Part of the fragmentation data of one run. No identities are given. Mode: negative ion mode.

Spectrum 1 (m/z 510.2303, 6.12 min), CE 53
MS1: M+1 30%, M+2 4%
s over 50%: 77.9703 79.9577 101.0731 111.9476 217.0839
m 15 to 50%: 58.0483 65.9820 117.9671 221.8884

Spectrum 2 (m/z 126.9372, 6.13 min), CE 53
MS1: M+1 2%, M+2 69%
s over 50%: 61.7702 82.9465
m 15 to 50%: 71.5506 71.5544 75.6838 78.4160 87.8133

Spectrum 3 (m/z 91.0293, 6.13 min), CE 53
s over 50%: 91.0296
m 15 to 50%: 53.4881 54.0213 55.4076 57.7981 73.1613

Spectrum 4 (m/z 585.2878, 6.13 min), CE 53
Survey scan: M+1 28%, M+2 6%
s over 50%: 70.9048 91.9739 104.9457 293.1441 362.9500 543.5352

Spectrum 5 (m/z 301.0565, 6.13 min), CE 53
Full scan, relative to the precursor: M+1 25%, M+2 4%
s over 50%: 59.0136 68.0198 71.0140 91.9735 106.0011 113.0259 264.8328 295.2637 301.0588

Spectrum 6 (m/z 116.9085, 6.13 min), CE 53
s over 50%: 99.9268
m 15 to 50%: 59.0013 73.0296 91.9771

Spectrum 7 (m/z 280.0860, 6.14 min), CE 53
s over 50%: 79.9577 280.0864
m 15 to 50%: 61.9884 124.0088
w up to 15%: 131.8695 184.0538 195.2361

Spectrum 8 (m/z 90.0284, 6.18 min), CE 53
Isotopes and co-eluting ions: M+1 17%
s over 50%: 90.0286
w up to 15%: 59.0327 60.0766 67.6435

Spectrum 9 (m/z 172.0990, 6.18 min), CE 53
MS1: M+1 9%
s over 50%: 110.0989 115.0778
m 15 to 50%: 71.0141 91.1106 91.9759

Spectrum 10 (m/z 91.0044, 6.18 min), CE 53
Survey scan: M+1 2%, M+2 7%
s over 50%: 57.1541

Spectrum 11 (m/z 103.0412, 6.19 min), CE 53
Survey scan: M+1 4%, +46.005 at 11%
s over 50%: 59.0136 103.0413
m 15 to 50%: 57.0344 59.9437 91.9741

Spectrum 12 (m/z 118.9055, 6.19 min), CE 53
s over 50%: 72.9933 75.0091
m 15 to 50%: 55.5730 55.8313 58.3318 72.7612 73.5254

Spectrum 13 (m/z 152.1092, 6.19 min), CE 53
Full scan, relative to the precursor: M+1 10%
s over 50%: 57.0664 58.9323 68.0464 135.8990

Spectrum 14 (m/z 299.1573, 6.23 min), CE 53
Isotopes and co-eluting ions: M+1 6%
s over 50%: 91.9737 155.1332 179.1164 296.2442
m 15 to 50%: 57.0796 136.8992 256.1526

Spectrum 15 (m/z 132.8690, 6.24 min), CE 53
s over 50%: 132.8690
m 15 to 50%: 52.3435 58.3609 63.1080 72.7718 103.7390 129.2357

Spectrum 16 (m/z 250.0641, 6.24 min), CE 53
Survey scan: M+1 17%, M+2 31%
s over 50%: 53.0625 61.0088 122.8696 209.7692

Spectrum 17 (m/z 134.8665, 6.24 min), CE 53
s over 50%: 134.8668
m 15 to 50%: 89.0250 99.9270
w up to 15%: 60.8954

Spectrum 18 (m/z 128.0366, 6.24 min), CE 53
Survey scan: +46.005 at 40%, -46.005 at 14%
s over 50%: 128.0364
m 15 to 50%: 57.3764 61.9149 63.5903

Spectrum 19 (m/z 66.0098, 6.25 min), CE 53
s over 50%: 66.0097
w up to 15%: 52.7439 56.1682

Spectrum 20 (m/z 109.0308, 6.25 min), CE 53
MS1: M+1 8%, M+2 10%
s over 50%: 109.0309
m 15 to 50%: 56.4107 61.3788 66.4596 71.5791 79.9575 83.9352

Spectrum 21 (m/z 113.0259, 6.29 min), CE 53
s over 50%: 68.9958
w up to 15%: 69.0347 82.1142

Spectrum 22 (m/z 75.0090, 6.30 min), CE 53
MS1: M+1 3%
s over 50%: 75.0090
m 15 to 50%: 59.8567

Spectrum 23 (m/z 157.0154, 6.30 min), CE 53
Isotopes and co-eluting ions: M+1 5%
s over 50%: 58.8511 63.2530 66.7271 67.3683 79.1508 85.0300 121.5851 140.8524

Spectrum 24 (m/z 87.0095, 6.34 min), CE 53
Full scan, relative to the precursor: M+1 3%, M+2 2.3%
s over 50%: 87.0093
w up to 15%: 57.4235 57.5856 60.3928 61.9366

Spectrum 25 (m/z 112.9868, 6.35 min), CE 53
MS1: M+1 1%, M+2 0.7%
s over 50%: 68.9958
w up to 15%: 67.0191 69.0346

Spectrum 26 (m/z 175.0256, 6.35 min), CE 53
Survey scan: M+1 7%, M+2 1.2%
s over 50%: 70.0380 74.9989 83.0734 87.0098 88.0125 112.9785 143.8480

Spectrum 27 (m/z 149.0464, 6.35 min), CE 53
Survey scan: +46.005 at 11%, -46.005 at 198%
s over 50%: 59.0137
m 15 to 50%: 51.5090 73.0258 102.3500 124.3474

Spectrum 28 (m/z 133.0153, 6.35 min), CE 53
s over 50%: 71.0140 115.0052
m 15 to 50%: 67.0297 70.0569 79.0804 80.8752 126.0088

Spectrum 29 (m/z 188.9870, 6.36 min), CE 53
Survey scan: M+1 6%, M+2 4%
s over 50%: 64.9660 67.0751 85.0299 108.0228 109.0310 132.8780 134.1509

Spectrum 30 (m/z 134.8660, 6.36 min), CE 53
s over 50%: 134.8664
m 15 to 50%: 86.0681 99.9271

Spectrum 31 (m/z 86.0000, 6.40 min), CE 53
s over 50%: 86.0002
m 15 to 50%: 56.4028
w up to 15%: 60.6281 71.5929

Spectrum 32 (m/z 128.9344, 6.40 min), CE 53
s over 50%: 62.8273 84.9438 91.9766 93.7728 102.2195 122.4795

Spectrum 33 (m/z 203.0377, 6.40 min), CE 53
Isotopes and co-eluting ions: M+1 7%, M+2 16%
s over 50%: 115.0222
m 15 to 50%: 59.9178 203.0382
w up to 15%: 66.9087

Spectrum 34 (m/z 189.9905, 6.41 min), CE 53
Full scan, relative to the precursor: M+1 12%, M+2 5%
s over 50%: 109.0261 110.0345 189.9901
m 15 to 50%: 61.9883 64.9154 65.9551 79.9579 80.9657 108.0233 161.9560

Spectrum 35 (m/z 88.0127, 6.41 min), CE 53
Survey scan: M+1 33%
s over 50%: 53.8388 64.0748 70.1447 77.0579

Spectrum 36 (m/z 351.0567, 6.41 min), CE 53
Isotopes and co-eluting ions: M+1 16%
s over 50%: 78.9317 87.0096 248.8812 265.2708 323.0526

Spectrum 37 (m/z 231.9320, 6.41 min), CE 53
s over 50%: 57.8042 70.2466 79.0215 91.9754 94.3187 104.2621 114.6057 120.1983 125.4105 132.7774 149.2918

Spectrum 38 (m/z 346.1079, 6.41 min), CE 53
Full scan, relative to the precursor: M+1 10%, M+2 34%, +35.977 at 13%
s over 50%: 91.0733 91.9753 277.0174 316.0959 338.8369 346.1093
m 15 to 50%: 178.1774

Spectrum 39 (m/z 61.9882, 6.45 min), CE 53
s over 50%: 61.9883

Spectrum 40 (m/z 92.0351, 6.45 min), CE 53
s over 50%: 92.0352
w up to 15%: 53.4411 55.6443 57.7037 59.2860 83.8288

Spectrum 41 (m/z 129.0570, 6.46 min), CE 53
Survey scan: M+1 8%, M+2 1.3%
s over 50%: 84.9438 91.9743
m 15 to 50%: 53.0846 71.8770

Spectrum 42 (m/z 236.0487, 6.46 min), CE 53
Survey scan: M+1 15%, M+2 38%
s over 50%: 58.9883 91.9720 91.9767 236.0479

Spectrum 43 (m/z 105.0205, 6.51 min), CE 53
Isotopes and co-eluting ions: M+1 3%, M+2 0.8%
s over 50%: 105.0206
m 15 to 50%: 72.9933 75.0089
w up to 15%: 59.0138

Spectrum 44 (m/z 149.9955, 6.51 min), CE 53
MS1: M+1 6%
s over 50%: 59.0138 60.0171 106.0058
m 15 to 50%: 91.9727 143.1634 149.9955

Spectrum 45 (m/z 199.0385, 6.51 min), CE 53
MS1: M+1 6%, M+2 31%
s over 50%: 62.1695 62.9393 63.2255 87.6776 91.7731 102.3053 160.5289 183.7985

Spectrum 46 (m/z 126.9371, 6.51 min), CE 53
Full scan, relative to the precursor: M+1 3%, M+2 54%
s over 50%: 53.2460 65.1528 79.3287 80.4709 82.9468 107.6353 109.0841 111.4917

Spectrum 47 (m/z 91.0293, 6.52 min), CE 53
s over 50%: 91.0295
m 15 to 50%: 51.9161 55.0298 58.9440 59.0662 60.9154 67.9421 69.8883 70.0809 77.0806 79.9921 86.1204

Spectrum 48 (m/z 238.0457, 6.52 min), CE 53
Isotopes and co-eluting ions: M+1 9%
s over 50%: 63.8853 66.0075 193.8176 238.0473

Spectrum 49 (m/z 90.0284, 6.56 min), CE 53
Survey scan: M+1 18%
s over 50%: 90.0284
w up to 15%: 50.2819 51.2377 58.8051 62.5124 72.0175 87.5616

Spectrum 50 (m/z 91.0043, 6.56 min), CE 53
s over 50%: 53.8308 54.4859 55.4560 59.2717 73.9138

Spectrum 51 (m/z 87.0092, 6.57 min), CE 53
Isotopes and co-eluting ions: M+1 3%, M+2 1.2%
s over 50%: 87.0094
w up to 15%: 57.0276 63.2891 63.7754 68.1908

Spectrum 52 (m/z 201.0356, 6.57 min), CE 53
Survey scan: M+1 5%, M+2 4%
s over 50%: 52.0758 64.5125 81.4333 83.4090 86.7726 115.5590 115.6572 117.2878 189.2153

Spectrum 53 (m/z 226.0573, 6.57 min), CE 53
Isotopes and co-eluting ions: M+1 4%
s over 50%: 61.9884 91.9756 193.7968 199.0522

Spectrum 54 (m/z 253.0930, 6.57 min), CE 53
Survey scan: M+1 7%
s over 50%: 52.4143 55.5361 58.3226 60.4580 72.5387 90.7114 93.7686 103.9515 134.4213

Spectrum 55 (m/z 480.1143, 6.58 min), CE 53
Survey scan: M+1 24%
s over 50%: 61.9882
m 15 to 50%: 91.9702 91.9756 139.0792 161.9952 220.1468 417.1173

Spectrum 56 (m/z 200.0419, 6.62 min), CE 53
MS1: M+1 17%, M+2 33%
s over 50%: 55.7835 60.7627 91.9739 95.8009 102.7631 152.2801

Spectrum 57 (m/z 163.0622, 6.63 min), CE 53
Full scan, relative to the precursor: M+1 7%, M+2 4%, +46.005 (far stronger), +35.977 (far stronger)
s over 50%: 79.9576 106.0297
m 15 to 50%: 66.0097 80.9657
w up to 15%: 91.9765 101.9687

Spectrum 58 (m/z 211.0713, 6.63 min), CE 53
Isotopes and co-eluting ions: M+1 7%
s over 50%: 61.2004 62.0032 91.9739
m 15 to 50%: 50.8472 55.6977 56.4262 57.1010

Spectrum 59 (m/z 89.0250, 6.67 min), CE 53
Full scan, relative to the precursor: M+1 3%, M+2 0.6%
s over 50%: 89.0251
w up to 15%: 71.0139 87.0093

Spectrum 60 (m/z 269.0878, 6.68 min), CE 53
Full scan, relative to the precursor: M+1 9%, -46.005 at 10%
s over 50%: 53.7359 62.3352 63.0514 63.4908 171.4979 223.0790

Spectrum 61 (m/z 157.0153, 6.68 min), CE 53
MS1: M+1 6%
s over 50%: 69.0345
m 15 to 50%: 60.2811 64.1986 85.0302 92.7069 144.1618

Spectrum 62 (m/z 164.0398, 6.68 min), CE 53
s over 50%: 79.9577
m 15 to 50%: 66.0096 80.9655 106.0298 164.0395
w up to 15%: 71.9845 75.8828 88.8950 91.9767 125.0117

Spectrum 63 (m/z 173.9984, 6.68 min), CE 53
s over 50%: 79.9576
m 15 to 50%: 117.0358 159.0002 164.9000

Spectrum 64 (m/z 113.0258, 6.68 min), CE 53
s over 50%: 68.9959
m 15 to 50%: 69.0348
w up to 15%: 83.0063 91.9758 110.9278 113.0260

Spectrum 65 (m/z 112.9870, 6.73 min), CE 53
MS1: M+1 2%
s over 50%: 68.9958
m 15 to 50%: 69.0347
w up to 15%: 67.0190 91.9758

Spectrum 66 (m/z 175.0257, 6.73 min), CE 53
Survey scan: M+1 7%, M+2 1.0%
s over 50%: 87.0097 88.0129
m 15 to 50%: 54.9044 70.0380

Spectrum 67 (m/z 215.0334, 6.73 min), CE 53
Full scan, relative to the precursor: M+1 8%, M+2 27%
s over 50%: 52.6161 59.2922 61.5163 63.5850 66.4559 67.4225 70.8959 72.9069 93.0171 126.3422 135.2735

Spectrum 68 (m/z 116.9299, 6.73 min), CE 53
s over 50%: 99.9268 116.9302
w up to 15%: 67.0048 70.0957 73.0176 73.0297

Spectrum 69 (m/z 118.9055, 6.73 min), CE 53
s over 50%: 71.0137 72.9934 75.0090
m 15 to 50%: 57.0346 101.0255

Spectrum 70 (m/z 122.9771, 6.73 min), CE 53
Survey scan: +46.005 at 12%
s over 50%: 79.9577
m 15 to 50%: 94.9819 122.9772
w up to 15%: 57.9030 58.0189

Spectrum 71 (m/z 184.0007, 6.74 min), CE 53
s over 50%: 56.8330 86.2061 92.2516 97.0056 97.9896 113.7242 150.3311 160.5519

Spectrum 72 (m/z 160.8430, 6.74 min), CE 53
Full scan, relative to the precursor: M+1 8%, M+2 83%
s over 50%: 160.8435
m 15 to 50%: 75.1041 89.3450 121.6706

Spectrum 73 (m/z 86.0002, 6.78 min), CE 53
s over 50%: 86.0001
m 15 to 50%: 51.0808
w up to 15%: 51.4806

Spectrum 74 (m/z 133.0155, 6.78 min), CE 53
s over 50%: 71.0139 115.0049
m 15 to 50%: 72.9931 133.0161

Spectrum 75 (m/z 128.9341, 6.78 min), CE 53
s over 50%: 84.9437
m 15 to 50%: 69.0281 107.9704 116.9886

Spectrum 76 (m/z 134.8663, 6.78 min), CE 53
s over 50%: 134.8668
w up to 15%: 58.6810 58.8028 62.8528 67.3437 79.3025 80.1342 91.9748 98.8238

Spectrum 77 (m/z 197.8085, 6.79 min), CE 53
s over 50%: 162.8400
m 15 to 50%: 87.8634 91.9744 160.8431 197.8095

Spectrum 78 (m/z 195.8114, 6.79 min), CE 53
s over 50%: 160.8432
m 15 to 50%: 50.0704 63.0655 63.0693 63.8889 97.0447 113.8523 195.8116

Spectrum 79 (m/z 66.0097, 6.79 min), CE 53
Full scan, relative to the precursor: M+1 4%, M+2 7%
s over 50%: 66.0097
w up to 15%: 54.1577

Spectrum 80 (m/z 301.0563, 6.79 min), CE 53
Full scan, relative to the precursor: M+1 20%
s over 50%: 50.6562 59.0137 62.3719 70.3741 71.0145 87.5483 91.9738 100.1913 103.7351 113.6879 126.6705 176.5066
m 15 to 50%: 54.2240

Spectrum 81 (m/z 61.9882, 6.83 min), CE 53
s over 50%: 61.9883

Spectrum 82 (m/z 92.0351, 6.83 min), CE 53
s over 50%: 92.0353
w up to 15%: 59.2631

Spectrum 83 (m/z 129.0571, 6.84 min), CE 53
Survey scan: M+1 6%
s over 50%: 84.9438 91.9740 102.0443
m 15 to 50%: 59.9026

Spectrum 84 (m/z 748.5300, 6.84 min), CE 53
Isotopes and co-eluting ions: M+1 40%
s over 50%: 78.9593 748.5303
m 15 to 50%: 91.9716 91.9775
w up to 15%: 258.7922 262.0717 487.0917 518.5427

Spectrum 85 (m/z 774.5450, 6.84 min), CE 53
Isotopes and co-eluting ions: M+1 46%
s over 50%: 78.9594 774.5453
m 15 to 50%: 91.9727
w up to 15%: 81.9929 285.8965 771.6878

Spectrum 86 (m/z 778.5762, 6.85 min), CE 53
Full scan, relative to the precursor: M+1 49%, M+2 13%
s over 50%: 78.9594 91.9749 778.5724
m 15 to 50%: 595.2175 717.8699
w up to 15%: 94.0613 134.1362 174.1874

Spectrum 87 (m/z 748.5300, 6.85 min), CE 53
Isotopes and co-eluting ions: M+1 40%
s over 50%: 78.9593
w up to 15%: 102.0495 117.9801 136.0017 193.7821 228.9997 364.9352

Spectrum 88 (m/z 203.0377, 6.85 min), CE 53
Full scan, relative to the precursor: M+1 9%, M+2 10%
s over 50%: 115.0220 203.0376
m 15 to 50%: 53.4222 55.9086 56.1711 63.5358 63.8468 66.3370 70.1618 101.2959 122.8192 129.7135

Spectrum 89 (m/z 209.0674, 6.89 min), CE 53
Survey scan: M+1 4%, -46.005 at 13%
s over 50%: 91.9740
m 15 to 50%: 55.1002 60.7360 82.9567 96.9021 123.4473 141.7289 158.5536

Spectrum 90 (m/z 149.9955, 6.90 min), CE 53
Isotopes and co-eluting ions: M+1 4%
s over 50%: 53.5019 70.9775 72.2827 80.5295 87.1650 90.5798 91.6113 114.1140 149.9957

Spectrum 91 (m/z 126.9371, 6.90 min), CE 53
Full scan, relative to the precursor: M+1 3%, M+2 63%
s over 50%: 82.9466 91.9773
m 15 to 50%: 65.2231 69.3260 92.8390

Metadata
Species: Rattus norvegicus
Instrument: Thermo Q Exactive Orbitrap
Preparation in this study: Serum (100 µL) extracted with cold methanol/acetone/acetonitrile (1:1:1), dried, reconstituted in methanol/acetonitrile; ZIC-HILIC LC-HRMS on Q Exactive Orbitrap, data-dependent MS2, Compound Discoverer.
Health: control (group housed)
Treatment: vehicle (saline)
Time: 3 weeks treatment
Material: serum
Sample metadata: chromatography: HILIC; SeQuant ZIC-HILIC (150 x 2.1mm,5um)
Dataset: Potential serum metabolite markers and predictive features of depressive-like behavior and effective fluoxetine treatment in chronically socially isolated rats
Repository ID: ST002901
